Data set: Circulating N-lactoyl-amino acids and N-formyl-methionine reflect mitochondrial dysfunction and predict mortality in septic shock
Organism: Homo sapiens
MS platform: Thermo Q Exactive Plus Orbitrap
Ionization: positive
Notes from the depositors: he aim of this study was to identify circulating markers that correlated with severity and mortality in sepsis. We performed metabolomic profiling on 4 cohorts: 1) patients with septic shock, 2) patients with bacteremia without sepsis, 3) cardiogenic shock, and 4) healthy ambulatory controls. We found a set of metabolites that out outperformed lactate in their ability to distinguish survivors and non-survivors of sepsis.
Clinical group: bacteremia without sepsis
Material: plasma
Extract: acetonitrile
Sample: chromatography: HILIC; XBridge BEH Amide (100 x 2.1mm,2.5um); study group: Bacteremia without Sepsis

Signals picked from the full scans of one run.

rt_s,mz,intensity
264,279.134,1.2e5
264,135.044,8.0e4
264,288.180,5.7e4
266,144.066,1.1e6
266,221.092,5.6e5
266,140.037,2.4e5
266,769.365,1.9e5
266,274.165,1.8e5
266,243.074,1.4e5
266,228.994,1.2e5
266,277.089,1.1e5
266,321.181,1.0e5
266,237.087,9.8e4
266,481.218,9.6e4
266,514.264,9.5e4
266,589.299,8.6e4
266,124.076,7.3e4
266,344.158,6.1e4
266,81.053,5.4e4
267,408.084,1.0e6
267,176.066,9.8e5
267,337.176,6.2e5
267,133.099,5.5e5
267,158.081,5.3e5
267,275.123,3.9e5
267,319.165,2.7e5
267,237.019,2.2e5
267,176.092,1.8e5
267,197.078,1.8e5
267,140.070,1.6e5
267,152.068,1.6e5
267,122.063,1.6e5
267,348.238,1.4e5
267,174.050,1.4e5
267,700.426,1.4e5
267,220.108,1.3e5
267,430.066,1.2e5
267,330.158,1.2e5
267,257.113,1.1e5
267,98.060,1.0e5
267,329.142,1.0e5
267,127.050,9.9e4
267,115.075,8.7e4
267,234.024,8.7e4
267,180.063,8.1e4
267,322.176,7.8e4
267,675.322,7.2e4
267,393.056,6.0e4
267,682.415,6.0e4
267,82.945,5.2e4
267,392.287,4.9e4
268,172.097,9.3e5
268,148.097,8.7e5
268,492.143,6.8e5
268,157.072,6.1e5
268,72.081,5.3e5
268,88.076,4.9e5
268,353.192,3.9e5
268,85.084,3.4e5
268,156.065,3.3e5
268,297.106,2.8e5
268,215.103,1.8e5
268,174.076,1.8e5
268,324.080,1.7e5
268,196.058,1.6e5
268,171.113,1.4e5
268,189.123,1.4e5
268,164.071,1.3e5
268,194.079,1.3e5
268,119.090,1.3e5
268,99.067,1.0e5
268,613.296,9.6e4
268,98.071,9.1e4
268,134.118,8.3e4
268,96.044,8.1e4
268,82.065,7.8e4
268,475.110,6.7e4
268,604.333,6.6e4
268,141.066,6.0e4
268,247.079,5.7e4
268,263.055,5.6e4
269,222.097,7.7e5
269,192.123,7.3e5
269,186.076,6.0e5
269,138.055,5.8e5
269,129.102,5.0e5
269,206.040,4.7e5
269,162.076,4.6e5
269,155.010,3.4e5
269,179.054,3.1e5
269,104.992,3.1e5
269,198.974,2.4e5
269,538.149,2.3e5
269,359.124,2.3e5
269,126.055,2.0e5
269,430.161,1.8e5
269,277.116,1.6e5
269,186.112,1.5e5
269,500.249,1.2e5
269,195.028,1.1e5
269,162.112,9.1e4
269,505.204,6.6e4
269,257.186,5.9e4
269,123.055,5.7e4
269,289.071,5.6e4
270,199.058,4.8e5
270,184.058,3.3e5
270,465.169,3.2e5
270,277.176,3.1e5
270,132.065,2.9e5
270,230.139,2.0e5
270,382.056,1.7e5
270,120.102,1.3e5
270,360.074,1.2e5
270,415.114,9.7e4
270,184.043,9.6e4
270,233.113,7.5e4
270,74.071,6.2e4
270,144.928,5.1e4
272,139.050,9.2e5
272,104.102,8.8e5
272,187.058,7.2e5
272,262.038,6.8e5
272,128.071,5.0e5
272,104.101,3.7e5
272,306.002,3.0e5
272,184.037,2.9e5
272,128.954,2.3e5
272,104.093,1.7e5
272,182.102,1.5e5
272,279.031,1.0e5
272,321.078,9.7e4
272,302.038,7.6e4
272,234.087,5.6e4
273,154.047,7.1e5
273,162.014,6.8e5
273,194.022,5.3e5
273,102.055,4.8e5
273,85.028,3.8e5
273,240.121,2.7e5
273,148.114,2.4e5
273,175.071,2.3e5
273,245.180,2.2e5
273,408.098,1.9e5
273,151.058,1.9e5
273,243.139,1.7e5
273,148.043,1.2e5
273,159.065,1.1e5
273,147.118,8.1e4
273,433.071,7.6e4
273,72.044,6.8e4
273,426.109,6.1e4
273,283.140,6.0e4
273,199.180,5.7e4
273,87.056,5.2e4
274,243.183,7.5e5
274,261.217,5.0e5
274,200.128,4.2e5
274,295.151,4.1e5
274,350.121,2.6e5
274,157.061,2.3e5
274,457.161,2.1e5
274,174.087,2.1e5
274,508.138,1.8e5
274,165.013,1.6e5
274,102.037,9.4e4
274,217.118,9.3e4
274,219.135,9.2e4
274,220.151,7.4e4
275,519.088,1.1e6
275,390.009,6.0e5
275,561.072,4.3e5
275,440.006,3.9e5
275,433.999,3.7e5
275,104.119,3.1e5
275,195.113,2.3e5
276,743.176,8.8e5
276,898.150,8.4e5
276,491.114,5.1e5
276,156.022,3.8e5
276,167.027,3.4e5
276,258.024,3.4e5
276,227.005,3.1e5
277,118.080,6.6e5
277,983.240,5.9e5
277,125.004,5.4e5
277,732.185,5.4e5
277,126.012,4.9e5
277,335.218,4.3e5
277,624.226,4.0e5
277,324.058,3.3e5
277,876.168,3.1e5
277,338.236,2.6e5
277,183.033,2.2e5
277,184.528,2.1e5
277,610.357,1.9e5
277,211.028,1.4e5
277,225.118,1.1e5
277,100.039,6.6e4
279,236.162,2.7e5
279,972.748,2.5e5
279,744.676,2.4e5
279,983.738,2.0e5
279,222.183,2.0e5
279,752.162,1.1e5
280,328.139,5.3e5
280,273.121,5.2e5
280,262.178,4.1e5
280,299.136,3.4e5
280,156.011,2.0e5
280,117.390,1.7e5
280,414.300,9.7e4
281,156.042,1.1e6
281,182.058,6.4e5
281,503.615,4.3e5
281,334.159,3.0e5
281,343.222,2.3e5
281,419.028,2.2e5
281,85.040,1.9e5
281,248.199,1.8e5
281,317.207,1.7e5
281,118.789,1.6e5
281,767.348,1.4e5
281,70.065,9.7e4
282,152.068,4.3e5
282,118.102,4.0e5
282,708.135,3.1e5
282,104.095,2.4e5
283,178.086,5.4e5
283,104.143,4.2e5
283,104.096,3.9e5
283,118.073,3.3e5
283,88.076,3.0e5
283,104.120,2.8e5
283,203.150,2.7e5
283,199.180,1.1e5
283,104.089,1.0e5
285,553.743,1.0e6
285,156.077,4.1e5
285,177.134,3.7e5
285,481.096,2.2e5
285,467.348,1.8e5
285,207.059,1.6e5
285,597.707,1.3e5
286,271.075,9.5e5
286,179.005,5.8e5
286,664.309,4.8e5
286,94.065,3.9e5
286,373.273,3.5e5
286,386.116,3.1e5
286,258.108,3.1e5
286,375.139,3.0e5
286,126.066,2.1e5
286,72.036,2.0e5
286,116.107,1.8e5
286,226.045,1.8e5
286,277.212,1.6e5
286,140.016,1.6e5
286,251.196,1.4e5
286,103.530,1.1e5
286,99.100,1.1e5
286,329.080,9.8e4
286,510.153,8.9e4
286,73.076,7.2e4
287,91.054,1.2e6
287,380.095,6.6e5
287,670.317,5.6e5
287,539.187,5.0e5
287,118.065,4.4e5
287,396.069,2.9e5
287,183.078,2.4e5
287,408.098,1.4e5
287,692.298,1.1e5
287,164.070,1.0e5
287,438.234,1.0e5
288,293.056,1.0e6
288,411.049,1.0e6
288,286.128,9.0e5
288,348.069,8.1e5
288,134.118,7.7e5
288,391.101,7.7e5
288,95.049,7.3e5
288,246.095,4.8e5
288,121.065,3.9e5
288,204.063,3.1e5
288,228.010,2.4e5
288,132.044,2.1e5
288,351.062,1.9e5
288,309.030,1.8e5
288,507.161,1.7e5
288,326.087,1.4e5
288,150.055,1.4e5
288,103.054,1.4e5
288,307.026,1.3e5
288,107.049,1.3e5
288,318.191,9.9e4
289,372.066,8.0e5
289,241.079,5.8e5
289,353.084,5.0e5
289,196.108,4.4e5
289,160.037,2.9e5
289,219.098,2.2e5
289,390.105,2.1e5
289,137.060,1.8e5
289,348.129,1.7e5
289,407.075,1.4e5
289,139.052,1.2e5
289,481.189,1.1e5
289,273.144,8.1e4
290,175.071,7.4e5
290,180.088,5.1e5
290,677.180,4.9e5
290,387.150,4.3e5
290,136.043,3.3e5
290,743.432,3.2e5
290,337.176,2.0e5
290,90.091,1.7e5
290,187.108,1.7e5
290,463.137,1.7e5
290,212.114,1.6e5
290,194.102,1.3e5
290,213.085,1.3e5
290,404.617,1.1e5
290,121.012,9.6e4
290,98.071,9.3e4
290,242.096,6.0e4
292,188.103,1.3e6
292,110.060,1.3e6
292,485.163,1.1e6
292,74.024,6.8e5
292,497.081,5.2e5
292,166.087,4.5e5
292,118.129,4.5e5
292,307.111,3.9e5
292,201.984,3.0e5
292,373.160,2.8e5
292,129.066,2.8e5
292,159.113,2.5e5
292,372.140,2.4e5
292,120.093,2.4e5
292,147.076,2.1e5
292,600.113,2.0e5
292,162.050,1.9e5
292,191.103,1.6e5
292,220.068,1.5e5
292,172.097,1.3e5
292,319.063,7.5e4
292,408.179,5.7e4
293,390.248,8.7e5
293,453.117,8.6e5
293,119.084,7.0e5
293,584.343,3.1e5
293,140.071,2.3e5
293,161.094,2.3e5
293,454.601,2.3e5
293,260.161,2.1e5
293,273.170,2.0e5
293,217.118,1.7e5
293,73.078,1.5e5
293,307.096,1.0e5
293,238.079,9.7e4
293,96.081,7.5e4
293,128.107,7.3e4
293,170.092,5.8e4
293,123.055,5.5e4
294,773.077,7.8e5
294,295.152,7.0e5
294,137.027,6.1e5
294,196.072,5.0e5
294,120.102,4.8e5
294,493.130,4.7e5
294,108.011,4.6e5
294,228.098,4.0e5
294,143.049,2.2e5
294,98.035,2.1e5
294,286.092,2.0e5
294,176.092,1.7e5
294,444.310,1.6e5
294,104.082,1.6e5
294,115.061,1.4e5
294,311.126,1.3e5
294,315.105,1.2e5
294,99.067,1.1e5
294,245.075,1.0e5
294,200.997,7.0e4
294,279.134,6.0e4
294,124.039,5.4e4
295,523.048,9.3e5
295,251.037,9.1e5
295,158.081,9.0e5
295,398.033,8.9e5
295,188.128,8.5e5
295,130.050,5.1e5
295,167.049,4.9e5
295,198.074,4.5e5
295,85.028,4.3e5
295,795.059,2.9e5
295,254.161,2.9e5
295,159.009,2.8e5
295,273.018,2.7e5
